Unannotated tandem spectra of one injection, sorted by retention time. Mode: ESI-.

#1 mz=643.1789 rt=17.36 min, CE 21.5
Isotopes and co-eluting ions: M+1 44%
100.9322,0.237; 115.9194,0.575; 130.0218,0.040; 158.9745,1.000; 304.8841,0.049; 330.6731,0.039.

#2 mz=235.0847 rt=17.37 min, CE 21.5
90.9321,1.000; 102.9322,0.537; 103.9184,0.234; 106.9272,0.387; 128.9838,0.249; 145.0158,0.975; 146.9589,0.691; 156.8124,0.208; 176.0257,0.312; 178.0399,0.453; 188.2091,0.220; 198.9647,0.236; 202.9398,0.469.

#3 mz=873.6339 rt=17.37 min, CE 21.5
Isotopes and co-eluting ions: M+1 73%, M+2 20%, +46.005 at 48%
163.0325,1.000; 873.6351,0.035.

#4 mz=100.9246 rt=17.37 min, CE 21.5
83.9294,0.022; 100.9247,1.000.

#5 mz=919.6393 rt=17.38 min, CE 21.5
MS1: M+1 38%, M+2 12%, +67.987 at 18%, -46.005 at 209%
70.9460,0.223; 92.9024,0.040; 134.8379,0.045; 163.0325,1.000; 215.1406,0.039; 321.8296,0.052; 409.8179,0.046; 727.3442,0.051; 796.6383,0.053; 873.6276,0.087.

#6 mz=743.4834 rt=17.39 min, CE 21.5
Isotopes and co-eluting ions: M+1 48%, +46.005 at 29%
163.0325,1.000; 477.2218,0.094; 743.4807,0.033.

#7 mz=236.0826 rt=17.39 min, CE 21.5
59.0542,0.078; 91.9299,0.191; 103.9192,0.224; 107.9247,0.119; 145.9296,0.136; 174.0088,0.278; 176.0245,0.746; 178.0401,1.000; 203.9394,0.119; 223.9415,0.086; 236.0829,0.215.

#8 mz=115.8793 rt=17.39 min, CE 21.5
99.9244,1.000; 115.8762,0.048.

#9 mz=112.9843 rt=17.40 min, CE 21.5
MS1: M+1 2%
59.0487,0.011; 68.9943,1.000; 70.5264,0.018; 112.9842,0.096.

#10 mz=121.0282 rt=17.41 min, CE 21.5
65.8971,0.031; 121.0282,1.000.

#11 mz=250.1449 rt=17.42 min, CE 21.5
112.9842,0.053; 250.1448,1.000.

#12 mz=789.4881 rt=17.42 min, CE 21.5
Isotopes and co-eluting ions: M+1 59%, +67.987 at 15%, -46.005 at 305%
126.1694,0.041; 163.0326,1.000; 477.2233,0.122; 575.4868,0.043; 743.4901,0.165.

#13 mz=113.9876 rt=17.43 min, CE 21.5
57.0332,0.026; 59.0487,0.026; 60.0575,0.017; 68.9943,1.000; 69.9976,0.849; 97.9299,0.311; 113.9877,0.186.

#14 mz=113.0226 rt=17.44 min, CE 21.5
59.0488,0.012; 68.9943,1.000.

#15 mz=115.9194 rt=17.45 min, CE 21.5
70.1573,0.019; 99.9244,0.117; 115.9194,1.000.

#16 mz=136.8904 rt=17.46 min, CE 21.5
93.0331,0.176; 108.0201,0.021; 136.8905,1.000.

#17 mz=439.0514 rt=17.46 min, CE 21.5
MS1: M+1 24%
68.9944,0.117; 112.9843,0.815; 155.1913,0.059; 162.0247,0.054; 176.9972,0.056; 179.2114,0.065; 292.2548,0.060; 301.3362,0.068; 325.0590,1.000; 336.6911,0.065.

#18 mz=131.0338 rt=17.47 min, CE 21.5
54.0056,0.037; 85.0645,0.041; 87.0436,0.186; 99.9244,0.294; 113.0233,0.044; 113.9249,1.000; 131.0342,0.048.

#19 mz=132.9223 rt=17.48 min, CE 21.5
100.9321,0.088; 115.9194,1.000; 116.9196,0.037; 132.9222,0.171.

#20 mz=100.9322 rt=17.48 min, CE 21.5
70.8973,0.018; 100.9322,1.000.

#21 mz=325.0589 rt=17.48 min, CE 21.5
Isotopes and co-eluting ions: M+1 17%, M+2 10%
161.0166,0.007; 162.0247,0.300; 163.0325,0.151; 175.8653,0.006; 293.0857,0.007; 325.0589,1.000.

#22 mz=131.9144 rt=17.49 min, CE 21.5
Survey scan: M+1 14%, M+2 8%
99.9243,0.073; 100.9321,0.065; 115.9194,1.000.

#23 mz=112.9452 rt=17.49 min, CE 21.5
59.0488,0.011; 68.9943,1.000; 70.1330,0.013.

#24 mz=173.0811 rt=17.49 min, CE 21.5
54.9933,0.045; 59.0123,0.086; 99.9243,0.129; 100.9322,0.058; 103.0306,0.039; 111.0803,0.553; 115.9191,0.136; 116.9275,0.233; 116.9345,0.040; 125.9271,0.040; 129.0905,0.054; 129.8785,0.204; 173.0812,1.000.

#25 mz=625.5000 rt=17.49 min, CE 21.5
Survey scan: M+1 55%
63.7219,0.015; 69.5017,0.057; 70.1889,0.075; 70.1932,0.063; 89.5546,0.016; 92.8870,0.016; 110.7191,0.017; 131.4436,0.018; 258.6765,0.016; 625.4995,1.000.

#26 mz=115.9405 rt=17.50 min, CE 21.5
97.9296,0.043; 99.9243,1.000.

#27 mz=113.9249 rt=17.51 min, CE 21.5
57.0329,0.007; 59.0487,0.011; 68.9943,0.359; 69.9976,0.329; 97.9298,0.132; 97.9806,0.008; 113.9249,1.000.

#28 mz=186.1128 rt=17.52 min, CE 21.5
125.0958,0.522; 139.8884,0.053; 142.8972,0.231; 158.8922,0.321; 186.1127,1.000.

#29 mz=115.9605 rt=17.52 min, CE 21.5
99.9244,1.000; 115.9570,0.060.

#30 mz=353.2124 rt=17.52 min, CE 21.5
53.9211,0.022; 165.8185,0.023; 192.0483,0.024; 297.2290,0.035; 353.2122,1.000.

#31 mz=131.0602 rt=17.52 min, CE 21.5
85.0643,0.059; 87.0436,0.140; 99.9245,0.210; 113.0234,0.031; 113.9249,0.790; 131.0603,1.000.

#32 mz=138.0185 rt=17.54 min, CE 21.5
68.0109,0.021; 94.0365,0.029; 108.0204,0.147; 111.0080,0.029; 138.0185,1.000.

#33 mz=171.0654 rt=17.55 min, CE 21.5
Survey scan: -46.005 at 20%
53.9206,0.117; 59.0125,0.141; 79.9775,0.122; 108.9311,0.139; 127.0752,1.000; 127.1121,0.151; 171.0655,0.537.

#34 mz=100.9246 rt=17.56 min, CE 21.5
83.9292,0.020; 100.9246,1.000.

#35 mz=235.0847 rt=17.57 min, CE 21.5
68.9180,1.000; 68.9223,0.414; 90.9321,0.219; 103.9185,0.098; 106.9269,0.087; 128.9848,0.091; 137.1168,0.053; 145.0160,0.303; 146.9587,0.148; 202.9386,0.097.

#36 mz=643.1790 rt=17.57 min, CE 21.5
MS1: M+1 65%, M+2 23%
100.9324,0.229; 115.9194,0.536; 158.9744,1.000; 177.1270,0.035; 528.1207,0.044.

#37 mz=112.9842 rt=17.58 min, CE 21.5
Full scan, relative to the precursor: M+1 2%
59.0487,0.011; 68.9942,1.000; 70.5249,0.013; 112.9842,0.098.

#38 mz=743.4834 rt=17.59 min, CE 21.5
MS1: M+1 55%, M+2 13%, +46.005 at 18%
163.0325,1.000; 477.2218,0.065; 743.4826,0.038.

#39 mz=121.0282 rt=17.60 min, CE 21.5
50.9299,0.027; 57.0474,0.034; 66.9997,0.029; 102.9713,0.030; 121.0282,1.000.

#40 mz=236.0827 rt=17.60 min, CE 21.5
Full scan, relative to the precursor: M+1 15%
57.0437,0.067; 86.9072,0.075; 91.9297,0.183; 103.9186,0.282; 107.9247,0.083; 140.8663,0.070; 173.0700,0.083; 174.0090,0.273; 176.0242,0.592; 178.0401,1.000; 203.9409,0.078; 236.0833,0.269.

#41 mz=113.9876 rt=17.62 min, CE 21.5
57.0331,0.042; 59.0486,0.027; 65.9497,0.017; 68.9943,1.000; 69.9976,0.819; 97.1030,0.022; 97.9299,0.353; 113.9876,0.201.

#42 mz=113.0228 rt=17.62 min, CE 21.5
59.0487,0.010; 68.9943,1.000.

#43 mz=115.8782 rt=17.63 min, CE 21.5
99.9243,1.000; 115.8772,0.059.

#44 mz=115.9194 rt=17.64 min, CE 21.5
71.0094,0.013; 71.0136,0.007; 99.9243,0.127; 115.9194,1.000.

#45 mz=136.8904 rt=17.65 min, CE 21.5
93.0331,0.209; 136.8905,1.000.

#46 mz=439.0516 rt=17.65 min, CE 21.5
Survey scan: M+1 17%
68.9944,0.095; 70.9970,0.325; 103.0385,0.067; 112.9842,0.958; 199.0607,0.072; 325.0591,1.000; 328.1119,0.093.

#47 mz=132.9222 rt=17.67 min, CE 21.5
100.9322,0.093; 115.9194,1.000; 116.9197,0.037; 132.9223,0.206.

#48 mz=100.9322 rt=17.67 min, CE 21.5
70.8950,0.010; 70.8992,0.008; 83.9292,0.006; 100.9322,1.000.

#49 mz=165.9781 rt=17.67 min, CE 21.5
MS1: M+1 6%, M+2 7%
57.9744,0.008; 134.0056,0.009; 165.9781,1.000.

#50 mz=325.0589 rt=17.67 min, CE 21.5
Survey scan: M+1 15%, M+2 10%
131.8757,0.005; 161.0166,0.010; 162.0247,0.300; 163.0325,0.153; 175.8651,0.009; 293.0870,0.006; 325.0589,1.000.

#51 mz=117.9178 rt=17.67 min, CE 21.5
99.9244,1.000; 100.9245,0.164; 101.9228,0.045; 117.9179,0.435.

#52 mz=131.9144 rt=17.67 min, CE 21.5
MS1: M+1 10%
99.9243,0.072; 100.9322,0.052; 115.9194,1.000.

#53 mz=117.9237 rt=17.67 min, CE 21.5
99.9244,0.579; 100.9245,0.101; 101.9228,0.030; 101.9286,0.006; 117.9273,1.000.

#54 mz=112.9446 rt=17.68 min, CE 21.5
59.0487,0.013; 68.9942,1.000.

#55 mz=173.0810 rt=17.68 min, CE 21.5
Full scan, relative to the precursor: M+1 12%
52.0751,0.048; 55.9944,0.039; 59.0123,0.100; 61.8878,0.037; 99.9244,0.162; 100.9320,0.045; 111.0801,0.520; 115.9194,0.150; 116.9273,0.224; 127.1121,0.056; 129.8780,0.095; 173.0809,1.000.

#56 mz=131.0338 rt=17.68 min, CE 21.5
85.0645,0.091; 87.0437,0.148; 98.9377,0.052; 99.9245,0.275; 113.9249,1.000; 131.0338,0.062.

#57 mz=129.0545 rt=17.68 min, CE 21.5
62.9910,0.194; 84.9836,0.291; 85.0279,0.653; 99.9243,1.000; 129.0541,0.333.

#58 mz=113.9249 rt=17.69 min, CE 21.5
59.0487,0.016; 68.9942,0.427; 69.9976,0.331; 77.0326,0.007; 97.9299,0.130; 102.9168,0.007; 105.0047,0.007; 113.9249,1.000.

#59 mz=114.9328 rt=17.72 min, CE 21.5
68.9942,0.144; 97.9298,0.111; 99.9243,0.699; 114.9327,1.000.

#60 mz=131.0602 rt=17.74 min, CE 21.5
54.0019,0.024; 85.0643,0.037; 87.0438,0.171; 98.9380,0.036; 99.9244,0.251; 113.9249,0.844; 131.0603,1.000.

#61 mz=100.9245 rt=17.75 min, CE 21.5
99.9243,0.265; 100.9022,0.007; 100.9246,0.267; 100.9321,1.000; 100.9659,0.013.

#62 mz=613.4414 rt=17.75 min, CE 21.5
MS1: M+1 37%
147.0548,0.046; 162.0245,0.066; 163.0325,0.471; 245.0750,0.250; 356.9750,0.015; 534.7640,0.016; 585.4476,0.108; 595.4303,0.074; 613.4410,1.000.

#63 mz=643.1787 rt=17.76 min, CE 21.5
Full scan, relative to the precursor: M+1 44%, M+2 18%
100.9324,0.206; 115.9194,0.577; 146.0976,0.038; 158.9745,1.000; 248.8456,0.035; 403.0347,0.046; 473.3222,0.042.

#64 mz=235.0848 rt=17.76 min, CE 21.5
90.9319,0.740; 102.9321,0.527; 103.9187,0.362; 106.9274,0.374; 137.9243,0.205; 145.0156,1.000; 146.9586,0.759; 173.0105,0.416; 202.9396,0.228; 204.2518,0.191.

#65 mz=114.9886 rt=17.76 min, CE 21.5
68.9943,0.138; 97.9299,0.125; 99.9244,1.000; 114.9882,0.016.

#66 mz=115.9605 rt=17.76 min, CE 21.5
99.9244,1.000.

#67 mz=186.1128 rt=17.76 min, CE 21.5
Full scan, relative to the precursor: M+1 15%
106.9372,0.033; 125.0959,0.594; 142.8974,0.181; 158.8921,0.248; 186.1126,1.000.

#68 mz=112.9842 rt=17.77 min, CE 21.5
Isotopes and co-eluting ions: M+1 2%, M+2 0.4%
59.0487,0.013; 68.9943,1.000; 70.5266,0.018; 112.9843,0.095.

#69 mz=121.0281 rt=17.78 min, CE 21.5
70.9450,0.151; 94.0288,0.040; 121.0282,1.000.

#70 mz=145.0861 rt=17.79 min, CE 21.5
83.0487,0.024; 90.0979,0.011; 99.9242,0.076; 100.9322,0.799; 101.0591,0.020; 101.9326,0.060; 101.9392,0.012; 115.9194,1.000; 116.9194,0.115; 116.9270,0.050; 130.9198,0.010; 145.0859,0.018.

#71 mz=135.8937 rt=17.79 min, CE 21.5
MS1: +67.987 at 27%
52.9869,0.055; 53.9909,0.055; 93.0331,0.137; 95.0407,0.058; 135.8935,1.000.

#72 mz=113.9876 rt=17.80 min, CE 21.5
59.0486,0.026; 68.9943,1.000; 69.9976,0.806; 70.0284,0.021; 97.9298,0.392; 113.9878,0.161.

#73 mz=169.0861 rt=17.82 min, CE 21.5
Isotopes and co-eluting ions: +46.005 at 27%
97.0644,0.103; 125.0593,0.162; 125.0959,1.000; 140.9947,0.078; 141.9379,0.081; 165.0744,0.102; 169.0860,0.498.

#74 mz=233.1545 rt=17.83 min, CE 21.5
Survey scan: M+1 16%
101.9454,0.008; 104.0907,0.010; 144.9072,0.010; 168.9118,0.013; 188.9407,0.015; 200.9383,0.011; 233.1542,1.000.

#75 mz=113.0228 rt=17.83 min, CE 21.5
59.0488,0.011; 68.9943,1.000.

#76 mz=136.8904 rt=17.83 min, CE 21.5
93.0332,0.222; 136.8906,1.000.

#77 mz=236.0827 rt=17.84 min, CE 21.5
69.9805,0.176; 69.9848,0.580; 91.9298,0.251; 103.9187,0.230; 107.9248,0.089; 145.9303,0.086; 146.9377,0.105; 174.0089,0.230; 176.0245,0.770; 178.0401,1.000; 190.9279,0.078; 194.0345,0.078; 204.9402,0.077; 236.0829,0.235.

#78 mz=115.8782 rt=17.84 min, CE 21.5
99.9244,1.000.

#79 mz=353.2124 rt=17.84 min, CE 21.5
52.9995,0.022; 59.9179,0.023; 75.9545,0.022; 96.9479,0.028; 97.9894,0.027; 110.0022,0.022; 172.1153,0.029; 192.9423,0.024; 247.9210,0.023; 299.1886,0.023; 353.2124,1.000.

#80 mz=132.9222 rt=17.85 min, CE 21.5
100.9321,0.093; 115.9194,1.000; 116.9198,0.042; 132.9222,0.193.

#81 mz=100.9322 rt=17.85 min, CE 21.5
70.8949,0.012; 70.8991,0.007; 100.9322,1.000.

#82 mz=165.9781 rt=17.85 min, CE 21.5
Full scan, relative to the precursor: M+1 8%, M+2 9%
57.9745,0.008; 134.0057,0.010; 165.9781,1.000.

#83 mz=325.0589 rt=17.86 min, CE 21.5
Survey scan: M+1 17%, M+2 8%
161.0167,0.010; 162.0247,0.293; 162.0449,0.005; 163.0325,0.148; 175.8650,0.006; 293.0874,0.010; 325.0589,1.000.

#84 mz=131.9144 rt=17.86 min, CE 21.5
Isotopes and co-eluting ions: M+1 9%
99.9243,0.069; 100.9322,0.057; 115.9194,1.000.

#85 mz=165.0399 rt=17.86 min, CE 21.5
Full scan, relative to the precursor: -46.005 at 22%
57.9745,0.159; 73.0042,0.071; 116.9646,0.073; 121.0283,0.492; 134.0056,0.180; 149.0083,1.000; 165.0399,0.608.

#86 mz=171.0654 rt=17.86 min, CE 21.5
71.0289,0.387; 71.0330,0.278; 127.0752,1.000; 171.0654,0.708.

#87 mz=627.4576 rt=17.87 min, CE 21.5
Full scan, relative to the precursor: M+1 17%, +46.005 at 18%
57.0458,0.032; 66.9466,0.031; 163.0329,0.233; 265.0864,0.035; 416.2267,0.039; 460.1945,0.039; 495.9406,0.035; 599.4596,0.100; 627.4561,1.000.

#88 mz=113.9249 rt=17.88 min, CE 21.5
58.0480,0.007; 59.0487,0.010; 68.9942,0.356; 69.9976,0.319; 97.9298,0.117; 113.9249,1.000.

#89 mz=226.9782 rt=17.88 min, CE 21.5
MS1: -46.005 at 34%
68.9942,0.082; 99.0348,0.032; 100.9324,0.042; 112.9843,1.000; 115.9190,0.028; 158.9751,0.060.

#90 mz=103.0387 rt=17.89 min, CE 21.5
57.0331,1.000; 59.0487,0.233; 99.9244,0.280; 100.9246,0.521; 103.0386,0.389.

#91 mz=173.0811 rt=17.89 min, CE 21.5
59.0122,0.119; 78.0204,0.045; 99.9243,0.187; 111.0801,0.544; 115.9194,0.157; 116.9271,0.190; 127.1117,0.048; 129.0905,0.051; 129.8785,0.087; 173.0811,1.000.

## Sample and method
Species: Solanum lycopersicum
Acquired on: Thermo Q Exactive Plus Orbitrap
Preparation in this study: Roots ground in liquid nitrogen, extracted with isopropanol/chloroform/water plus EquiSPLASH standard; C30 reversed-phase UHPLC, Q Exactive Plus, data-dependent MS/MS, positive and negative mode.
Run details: material: roots; extract: isopropanol/chloroform/methanol lipid extraction; treatment: control (no waterlogging); strain: Moneymaker; method: C30 reversed phase, negative mode
Data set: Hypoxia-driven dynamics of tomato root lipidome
